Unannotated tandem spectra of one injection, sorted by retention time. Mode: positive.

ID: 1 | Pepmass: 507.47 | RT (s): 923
m/e	INTENSITY
86.0604	41
155.0104	39
176.9920	350
195.0026	999
196.0060	44
269.0392	73
313.2729	433
314.2762	89
353.2639	37
353.3043	93
392.8569	72
415.2204	180
416.2237	38
433.2321	44
467.2032	50
489.2554	87
489.4602	71
507.4692	440
//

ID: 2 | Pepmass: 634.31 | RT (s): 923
m/e	INTENSITY
95.0857	24
155.0096	83
184.0730	26
226.9520	25
265.2513	24
291.0025	79
295.9439	79
296.0251	23
309.0127	25
339.2884	999
340.2921	228
379.2812	34
497.1899	22
499.1760	30
502.8070	58
540.2078	23
542.1806	109
543.1837	22
//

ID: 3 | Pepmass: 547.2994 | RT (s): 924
m/e	INTENSITY
109.1013	11
176.9920	62
195.0025	999
196.0062	34
269.0394	12
339.2203	10
353.3039	270
354.3076	68
426.8309	10
454.8279	20
455.2532	20
475.2121	62
493.2224	19
529.2877	12
547.2991	107
//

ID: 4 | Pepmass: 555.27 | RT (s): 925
m/e	INTENSITY
198.9739	999
199.9773	23
216.9846	51
220.9352	19
288.9216	26
350.8917	36
444.8397	19
462.8126	80
463.2183	357
464.2220	93
464.8151	35
465.2343	45
481.2290	10
553.2840	30
555.2659	523
//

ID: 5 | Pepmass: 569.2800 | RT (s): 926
m/e	INTENSITY
107.9672	24
198.9739	999
199.9775	21
216.9838	48
390.8537	58
426.8333	17
438.8283	83
445.2267	14
449.1953	90
454.8280	39
460.8106	153
467.2069	44
477.2338	260
478.2392	85
494.8200	66
523.2315	148
524.2368	48
569.2812	687
//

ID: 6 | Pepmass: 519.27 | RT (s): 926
m/e	INTENSITY
92.0473	17
107.9669	54
167.0555	41
176.9924	89
195.0025	999
196.0062	18
299.0602	84
322.8674	30
325.2726	311
326.2761	71
404.8498	72
427.2237	33
433.2308	59
439.0312	17
450.8260	32
456.8000	31
474.8071	15
519.2625	119
//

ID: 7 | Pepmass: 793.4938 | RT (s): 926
m/e	INTENSITY
69.0455	32
95.0857	36
184.0742	32
198.9737	999
216.9843	32
265.2506	30
266.2537	35
269.0158	30
339.2881	52
515.2722	40
545.5335	34
556.2645	31
577.5130	31
603.5333	562
604.5344	372
605.5442	52
614.7322	30
793.4948	580
//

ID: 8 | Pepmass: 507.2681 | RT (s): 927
m/e	INTENSITY
176.9920	368
195.0025	999
196.0062	38
269.0387	65
313.2727	420
314.2765	108
353.2649	48
353.3047	77
370.8750	42
392.8576	78
415.2202	177
416.2250	38
433.2313	47
462.8117	40
467.2036	46
489.2568	84
489.4613	77
507.2681	670
//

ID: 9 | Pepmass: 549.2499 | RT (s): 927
m/e	INTENSITY
69.0704	20
95.0857	25
176.9919	55
195.0026	999
196.0061	61
197.0070	24
228.9779	26
339.2195	26
353.3040	246
354.3077	98
457.2013	30
475.2120	241
476.2158	58
493.2231	75
494.2304	27
498.2286	32
547.2976	63
549.2448	59
//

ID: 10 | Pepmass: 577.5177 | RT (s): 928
m/e	INTENSITY
57.0706	308
67.0549	190
69.0706	254
71.0862	298
73.0291	405
81.0703	438
83.0861	394
85.1016	312
95.0858	591
97.1016	347
109.1015	493
123.1168	207
265.2513	164
288.9205	333
400.8436	166
461.1966	174
486.7977	213
577.5164	999
//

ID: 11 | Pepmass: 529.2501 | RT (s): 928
m/e	INTENSITY
107.9671	39
155.0097	18
192.0023	17
198.9739	872
199.9783	21
339.2886	546
340.2909	119
341.3015	44
355.3096	58
377.0623	19
396.8282	20
414.8366	41
422.8230	73
424.8199	37
437.2025	999
438.2059	234
445.2301	21
529.2504	440
//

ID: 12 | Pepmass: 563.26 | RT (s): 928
m/e	INTENSITY
107.9668	36
228.9784	125
285.0039	138
303.0142	37
313.2724	141
404.8504	107
449.1959	434
467.2071	371
471.8196	39
489.2277	373
490.2269	178
498.7939	236
499.7910	40
500.7976	195
507.2391	183
523.2330	999
524.2351	90
563.2658	170
//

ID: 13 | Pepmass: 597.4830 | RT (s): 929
m/e	INTENSITY
69.0453	999
198.9738	77
199.0450	27
379.2682	97
380.2714	35
395.2627	30
402.2818	12
435.3312	35
437.2020	99
438.2084	29
475.2127	32
476.2145	25
529.2501	147
530.2527	40
541.4197	331
542.4215	170
549.2477	25
551.2574	15
//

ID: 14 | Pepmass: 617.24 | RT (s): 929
m/e	INTENSITY
90.9769	57
194.9346	54
250.9601	177
260.9435	470
278.9545	388
306.9857	242
350.8926	56
355.3169	176
402.8473	76
469.8113	82
497.1928	912
498.1964	266
502.8029	66
525.1890	999
526.1909	290
527.2026	65
535.2328	52
571.2283	380
//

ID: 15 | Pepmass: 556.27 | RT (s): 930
m/e	INTENSITY
69.0453	26
198.9739	999
199.9774	30
216.9846	52
288.9220	22
350.8912	28
462.8133	52
463.2183	312
464.2209	92
464.8149	38
465.2335	100
554.3702	11
556.2692	161
//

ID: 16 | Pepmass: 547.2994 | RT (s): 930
m/e	INTENSITY
95.0857	12
176.9919	60
195.0025	999
196.0056	33
269.0391	13
353.3040	253
354.3076	70
454.8343	14
455.2509	24
475.2112	64
493.2216	21
529.2891	14
547.2989	100
//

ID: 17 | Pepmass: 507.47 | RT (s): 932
m/e	INTENSITY
86.0605	38
155.0101	40
176.9920	336
195.0025	999
196.0064	39
269.0385	56
313.2728	405
314.2759	92
353.2642	45
353.3046	85
392.8568	69
415.2204	158
416.2248	41
433.2318	55
467.2039	43
489.2562	92
489.4573	66
507.4690	467
//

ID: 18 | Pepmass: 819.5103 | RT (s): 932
m/e	INTENSITY
64.9745	20
68.9234	21
75.0382	22
92.0398	88
184.0726	34
198.9740	999
216.9845	51
229.2141	28
296.0496	27
350.9142	50
355.2776	26
797.4988	27
819.5111	522
//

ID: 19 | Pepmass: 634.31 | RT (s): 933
m/e	INTENSITY
92.0468	36
155.0097	102
173.0201	38
226.9510	38
234.9771	32
265.2521	30
291.0021	38
295.9440	92
309.0135	41
339.2885	999
340.2910	230
502.8046	32
515.1852	34
522.7742	39
523.7796	33
542.1770	141
543.1818	31
566.7841	29
//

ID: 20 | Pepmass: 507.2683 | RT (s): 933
m/e	INTENSITY
155.0103	40
176.9920	332
195.0026	999
196.0060	34
269.0390	54
313.2729	398
314.2756	85
353.2650	39
353.3046	81
392.8568	54
415.2209	142
416.2243	39
433.2308	54
462.8104	42
467.2030	54
489.2548	84
489.4606	79
507.2683	613
//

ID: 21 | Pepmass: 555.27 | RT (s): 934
m/e	INTENSITY
198.9740	999
199.9777	25
216.9850	62
220.9338	18
288.9213	18
350.8919	35
462.8135	63
463.2184	372
463.8111	11
464.2217	97
464.8165	36
465.2313	45
553.2855	23
555.2657	531
//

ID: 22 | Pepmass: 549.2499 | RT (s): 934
m/e	INTENSITY
69.0705	18
81.0703	19
95.0861	26
176.9919	64
195.0026	999
196.0058	60
197.0069	23
228.9781	22
339.2188	22
353.3043	218
354.3075	96
457.1981	32
475.2117	198
476.2168	57
493.2224	71
498.2259	27
547.2971	66
549.2428	52
//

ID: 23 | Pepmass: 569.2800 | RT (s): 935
m/e	INTENSITY
107.9672	16
198.9740	999
199.9777	20
216.9849	53
390.8529	71
426.8370	31
438.8284	92
445.2288	19
449.1965	57
460.8092	149
467.2064	52
477.2336	237
478.2379	68
494.8192	53
522.7861	15
523.2321	139
524.2343	37
569.2811	771
//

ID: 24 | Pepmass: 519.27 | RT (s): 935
m/e	INTENSITY
69.0454	43
92.0399	33
107.9670	39
167.0543	30
176.9919	85
195.0025	999
196.0065	17
299.0595	71
325.2728	271
326.2763	74
404.8510	92
427.2204	45
433.2312	73
450.8239	33
456.7925	16
478.8161	18
479.3083	16
519.2640	120
//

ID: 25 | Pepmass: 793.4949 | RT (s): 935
m/e	INTENSITY
83.0859	21
95.0860	44
123.1169	20
198.9739	999
216.9838	34
265.2519	38
278.0133	21
304.9733	19
318.7422	19
339.2890	29
537.2609	44
555.2654	31
603.5340	479
604.5375	240
605.5428	39
634.2015	21
793.4945	498
//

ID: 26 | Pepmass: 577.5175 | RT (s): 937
m/e	INTENSITY
57.0706	439
67.0548	190
69.0704	258
71.0861	322
73.0290	499
81.0703	590
83.0859	578
85.1015	310
95.0859	855
97.1016	410
109.1012	463
111.1171	212
121.1011	184
123.1167	246
265.2520	226
288.9186	265
462.8090	167
577.5162	999
//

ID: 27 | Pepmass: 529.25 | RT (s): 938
m/e	INTENSITY
95.0861	16
107.9670	20
192.0028	34
198.9738	860
199.9773	40
339.2885	493
340.2918	143
341.3015	72
354.3084	18
355.3106	66
379.8425	17
396.8277	19
414.8416	33
422.8210	52
437.2026	999
438.2060	219
459.2436	20
529.2495	466
//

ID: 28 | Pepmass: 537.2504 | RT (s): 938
m/e	INTENSITY
57.0704	14
69.0453	106
167.0551	15
176.9919	95
195.0025	317
196.0054	33
197.0070	47
299.0609	56
300.0619	14
339.2892	41
341.3035	82
342.3063	16
443.2486	34
450.8222	58
517.2852	14
535.2984	128
535.4984	35
537.2499	999
//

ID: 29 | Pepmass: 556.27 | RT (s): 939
m/e	INTENSITY
69.0453	27
198.9738	999
199.9771	34
216.9843	60
395.2615	18
462.8109	40
463.2182	351
463.8113	10
464.2224	95
464.8137	32
465.2327	102
556.2681	179
//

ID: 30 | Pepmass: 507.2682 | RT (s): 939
m/e	INTENSITY
86.0605	32
155.0098	37
176.9920	320
195.0025	999
196.0061	38
269.0391	79
313.2728	442
314.2762	80
353.2642	40
353.3042	86
392.8566	49
415.2201	172
416.2238	34
433.2288	56
467.2036	39
489.2560	94
489.4596	72
507.2681	666
//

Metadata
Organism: Nostoc punctiforme
Mass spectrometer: Q Exactive
Preparation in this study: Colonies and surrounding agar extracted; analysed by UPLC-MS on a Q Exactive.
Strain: ATCC 29133 (PCC 73102)
Extract: colony and surrounding agar
Genotype: pks2 knockout
Title: Nostoc punctiforme ATCC 29133
